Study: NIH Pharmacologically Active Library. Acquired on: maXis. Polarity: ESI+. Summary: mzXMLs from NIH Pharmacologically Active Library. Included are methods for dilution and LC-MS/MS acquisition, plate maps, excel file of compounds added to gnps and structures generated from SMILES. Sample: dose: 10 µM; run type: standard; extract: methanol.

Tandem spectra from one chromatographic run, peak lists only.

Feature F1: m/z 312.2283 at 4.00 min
98.0961 100
140.0185 44
144.9771 40
155.0860 46
165.0878 38
198.1347 44
286.1827 40
294.2240 41
309.2433 40
312.2326 88

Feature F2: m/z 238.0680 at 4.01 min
140.9220 86
141.9826 75
149.0288 96
168.0883 92
170.0994 75
180.0829 100
182.0905 65
183.0788 86
196.1157 76
197.1218 98

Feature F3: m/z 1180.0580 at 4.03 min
259.0572 100
260.0609 19
267.1167 16
309.2085 16
506.8198 17
560.7579 15
841.0452 14
943.9849 17
943.9977 24
953.2501 18

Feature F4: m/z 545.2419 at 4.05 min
150.9571 18
223.1195 25
255.0840 33
401.0306 20
429.1700 20
433.9499 21
437.1887 31
442.4746 26
501.2489 30
545.2457 100

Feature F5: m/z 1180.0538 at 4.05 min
228.9577 21
257.0667 22
259.0565 100
259.7576 19
260.0579 23
487.1240 24
835.8752 17
886.0555 17
927.7476 21
943.9843 28

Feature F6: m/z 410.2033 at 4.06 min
60.0668 21
119.0843 18
121.0494 19
136.0741 17
160.0531 17
162.0915 19
205.1342 100
206.1344 36
257.1401 21
353.9850 22

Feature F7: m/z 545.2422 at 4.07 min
135.0005 30
171.1003 30
191.9693 29
197.1302 32
205.1381 30
223.0243 27
248.9995 36
451.4753 32
543.6347 29
545.2448 100

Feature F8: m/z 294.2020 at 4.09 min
100.0761 100
110.0403 46
123.0460 63
128.1067 60
145.0490 38
151.0745 47
177.9817 45
200.0896 44
217.9704 37
263.1175 37

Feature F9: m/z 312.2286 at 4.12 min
98.0964 100
115.0593 39
126.0223 49
155.0390 47
184.1199 50
185.1178 43
196.1143 48
198.1264 45
255.2286 45
257.9578 45

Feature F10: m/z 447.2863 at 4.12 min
145.9397 9
198.8947 21
251.8122 7
277.9230 8
300.8861 13
314.9467 8
345.6721 18
354.2321 11
354.8355 17
447.2843 100

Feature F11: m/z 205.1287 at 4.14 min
100.9670 41
106.0693 100
122.0412 42
122.1006 36
146.9127 52
161.0895 22
163.1346 12
164.1353 34

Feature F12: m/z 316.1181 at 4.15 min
105.0536 36
107.0521 36
108.9551 46
109.0451 100
116.0473 52
140.0515 62
234.0719 57
240.0825 36
247.0791 46
260.0500 36

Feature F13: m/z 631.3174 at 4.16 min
109.0442 44
116.0499 26
234.0702 29
243.1019 24
246.0715 24
247.0713 52
262.0988 100
263.1060 28
307.1617 41
308.1626 41

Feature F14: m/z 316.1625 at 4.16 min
109.0450 100
116.0462 12
220.0624 20
222.0710 18
234.0719 27
238.0650 13
246.0669 17
247.0787 36
262.1006 16
307.1672 19

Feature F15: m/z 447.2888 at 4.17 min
139.0451 12
162.9668 12
179.9627 11
226.1233 11
328.0111 13
355.8897 13
385.1592 10
389.1853 12
409.1908 11
447.2924 100

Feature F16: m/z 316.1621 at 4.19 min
99.0006 32
109.0455 100
110.9734 35
117.0555 32
141.0260 34
145.0321 34
157.9070 32
202.0679 32
247.0685 43
307.1605 50

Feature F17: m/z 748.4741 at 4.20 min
116.1063 39
127.8859 35
158.1169 100
236.1571 36
247.8920 45
284.1826 36
543.7737 44
545.2573 66
744.3970 43
744.8804 40

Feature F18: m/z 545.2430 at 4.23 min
250.2886 6
255.0885 13
269.0945 6
310.1218 6
378.0899 6
437.1792 19
445.2020 7
508.1774 6
529.2156 6
545.2449 100

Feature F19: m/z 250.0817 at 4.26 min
128.0487 14
206.0370 16
206.0950 12
207.0421 14
218.0347 13
222.0899 14
230.0400 14
246.0659 18
248.0818 100
250.0822 59

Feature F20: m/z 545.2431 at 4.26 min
255.0856 22
269.0890 16
313.1048 15
359.1332 16
381.1378 16
395.4846 19
400.8662 16
437.1821 22
543.2918 20
545.2462 100

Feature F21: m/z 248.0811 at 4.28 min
164.0242 8
178.0414 13
184.0744 8
193.0276 12
206.0362 15
207.0448 18
218.0349 13
220.0379 9
246.0677 15
248.0830 100

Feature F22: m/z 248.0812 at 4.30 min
143.0709 10
166.0232 8
184.1100 8
193.0283 9
207.0448 6
212.1009 7
218.0331 7
231.0458 15
246.0644 7
248.0834 100

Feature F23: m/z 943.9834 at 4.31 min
480.9581 85
515.1385 100
578.7203 98
586.2526 83
627.9172 98
628.8353 94
738.7279 87
743.8382 94
756.4035 85
804.9987 83

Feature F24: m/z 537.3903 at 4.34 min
154.9224 58
158.9016 54
161.1310 100
164.9139 73
245.1014 57
301.7567 67
311.2134 56
407.1231 88
408.1164 53
427.1393 52

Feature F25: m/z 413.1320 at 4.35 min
142.9367 100
159.1143 35
171.1153 39
197.1307 47
198.1325 27
211.1503 25
213.1644 31
253.1989 27
254.1997 33
271.2016 23

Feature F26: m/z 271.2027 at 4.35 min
105.0694 78
119.0857 62
133.1004 72
142.0743 95
147.1149 100
159.1164 89
160.1209 76
169.1021 72
173.1266 69
189.1283 73

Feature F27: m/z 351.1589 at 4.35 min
142.0724 45
143.0870 44
145.0983 67
157.0993 48
183.1114 54
185.1340 49
197.1271 88
211.1470 51
237.1081 39
253.1937 100

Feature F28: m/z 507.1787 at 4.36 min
132.9777 12
136.9215 26
154.9251 22
195.9566 20
310.1505 17
343.1392 21
409.1044 12
425.1252 17
443.1308 13
505.3344 100

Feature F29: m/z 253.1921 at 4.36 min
128.0075 40
131.0863 43
141.0686 39
142.0755 68
156.0791 37
157.1040 40
169.0999 84
182.1070 61
183.1225 45
197.1335 100

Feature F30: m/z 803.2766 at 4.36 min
142.9349 15
164.9170 48
166.9189 15
171.7883 14
262.8863 100
271.2180 23
272.2089 15
284.8642 20
293.1860 21
398.7990 15

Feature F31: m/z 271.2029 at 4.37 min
105.0669 89
109.0993 58
115.0557 61
119.0856 90
128.0630 59
143.0871 85
147.1163 85
155.0824 100
183.1147 53
213.1616 56

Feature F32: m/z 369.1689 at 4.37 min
133.1011 26
143.0830 26
145.1010 38
155.0827 23
157.1003 31
171.1155 40
183.1150 22
197.1307 45
213.1635 100
253.1931 29

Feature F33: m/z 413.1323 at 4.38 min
129.0673 30
141.0638 43
142.9388 100
144.9314 32
157.0990 33
185.1296 34
197.1351 43
213.1603 71
253.1932 55
272.2055 34

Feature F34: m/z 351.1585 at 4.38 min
142.0769 59
145.1015 100
155.0835 51
156.0913 57
157.1048 65
169.0998 59
183.1153 66
197.1311 92
238.1669 66
253.1944 55

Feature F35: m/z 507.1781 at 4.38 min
136.9200 10
154.9325 6
157.1003 5
177.9474 8
345.1757 9
363.1818 6
407.1259 6
427.1146 5
443.1420 21
505.3329 100

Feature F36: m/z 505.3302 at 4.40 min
91.0492 4
136.9193 6
154.9315 4
177.9458 5
308.3024 4
309.1639 5
315.0925 5
345.1754 6
363.1839 13
505.3329 100

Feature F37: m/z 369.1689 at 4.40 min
105.0699 55
128.9596 53
129.0650 69
143.0850 75
145.0985 74
184.1192 100
187.1517 56
213.1626 68
215.1409 56
253.1929 76

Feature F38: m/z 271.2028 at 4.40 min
91.0549 56
117.0685 44
133.0626 40
157.0853 42
168.0419 47
171.1081 63
177.0111 44
185.1340 43
190.8760 41
210.1256 100

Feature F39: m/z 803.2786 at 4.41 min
164.9177 100
173.9578 39
262.8864 55
274.9380 36
288.9234 33
421.7716 30
442.7466 30
450.8159 32
454.7717 30
535.0602 32

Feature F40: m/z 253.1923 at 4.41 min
95.0755 89
110.0549 85
120.9554 96
123.1188 80
155.0860 76
181.1101 89
182.0925 96
183.0934 78
197.1048 83
224.1255 100

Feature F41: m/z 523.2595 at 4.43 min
208.0678 44
221.1007 58
258.1113 41
288.1484 56
288.1544 70
331.1368 56
332.1325 56
333.1246 48
467.1993 42
523.2626 100

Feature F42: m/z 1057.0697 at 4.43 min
259.0523 30
499.8223 30
528.7713 26
674.6830 26
726.9871 26
732.6976 29
795.2587 27
799.7048 29
802.9784 29
944.0012 100

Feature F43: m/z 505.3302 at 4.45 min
185.0501 24
213.1690 27
219.1415 22
293.1475 26
329.8811 26
344.8880 28
374.0299 25
441.1900 29
481.9320 27
505.3248 100

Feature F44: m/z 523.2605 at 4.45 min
191.0603 30
233.1013 38
245.1070 31
288.1384 100
289.1501 31
305.1790 29
369.8802 33
404.4977 35
433.4813 35
433.9994 38

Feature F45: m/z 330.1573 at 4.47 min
121.0318 34
154.9547 37
154.9869 38
165.0724 72
166.0756 100
167.0849 44
201.0485 47
237.8885 37
300.8998 34
311.2977 34

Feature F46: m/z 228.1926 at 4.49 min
91.0567 63
107.0562 61
127.9287 56
144.0821 100
156.9730 52
158.0522 49
172.0753 68
184.0901 53
186.0881 57
207.0039 53

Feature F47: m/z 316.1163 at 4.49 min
81.9553 54
98.0089 50
141.0165 48
184.1306 50
184.9499 51
187.0945 72
198.1431 49
260.0582 100
261.0647 55
266.1252 49

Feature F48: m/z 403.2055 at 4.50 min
90.9941 46
121.0668 51
147.0796 51
164.0842 52
173.0961 71
181.1020 46
195.0509 53
195.1315 45
196.0891 100
202.1076 63

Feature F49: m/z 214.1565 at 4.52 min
54.9878 34
111.0720 32
129.0670 32
155.0735 35
156.0815 50
170.0889 32
171.1042 89
172.1134 46
196.9597 38
214.1566 100

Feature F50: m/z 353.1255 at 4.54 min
103.0294 45
164.9215 45
187.0591 52
203.9169 51
206.0085 54
221.0963 41
222.8607 50
239.0842 43
280.0403 100
308.0809 85

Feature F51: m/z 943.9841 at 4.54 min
107.9643 95
250.1724 73
267.0579 100
392.2264 64
422.0167 69
467.8786 62
534.8942 62
537.7336 62
577.7915 85
732.9235 71

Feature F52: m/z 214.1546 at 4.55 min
93.9801 51
117.0642 52
123.1144 50
134.9427 39
136.0710 44
156.0766 66
156.9780 46
166.0481 42
171.1038 100
179.9654 40

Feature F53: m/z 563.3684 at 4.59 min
224.7844 8
250.1894 9
291.2080 10
337.1105 9
430.9445 7
443.0857 7
447.8622 7
482.3907 9
553.2881 9
563.3729 100

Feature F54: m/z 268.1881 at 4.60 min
85.9158 56
114.0920 46
120.0157 64
156.0218 60
167.0705 56
193.0849 57
197.0155 48
198.1235 48
210.1255 100
238.1544 78

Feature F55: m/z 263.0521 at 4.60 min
67.9981 11
105.0328 100
110.0193 15
138.0132 10
138.1242 9
179.9253 10
183.0076 26
184.0225 11
187.0547 13
188.0586 10

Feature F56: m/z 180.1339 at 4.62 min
105.0301 46
120.0437 39
132.0634 49
137.0468 100
139.0498 31
140.0043 35
153.0650 33
165.0775 45
170.9389 42
178.1489 27

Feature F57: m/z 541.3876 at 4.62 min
102.0941 37
184.1711 39
193.0490 36
204.9927 42
255.0155 39
261.0413 44
283.0378 100
284.0599 41
313.0103 39
325.1622 40

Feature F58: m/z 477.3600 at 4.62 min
114.8459 13
200.0726 13
207.1500 15
250.1777 100
251.1238 21
251.1832 27
251.2439 17
253.1911 13
266.1585 15
287.0318 14

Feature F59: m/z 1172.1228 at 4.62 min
172.0440 19
189.1173 18
235.1611 21
251.1248 100
252.1249 18
261.0261 19
305.0243 23
497.7549 16
588.0562 34
835.1094 16

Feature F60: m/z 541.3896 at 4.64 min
93.0005 35
187.0128 34
187.0373 36
241.0611 39
261.0622 35
283.0384 100
284.0720 33
287.1937 34
387.2009 43
395.4774 35
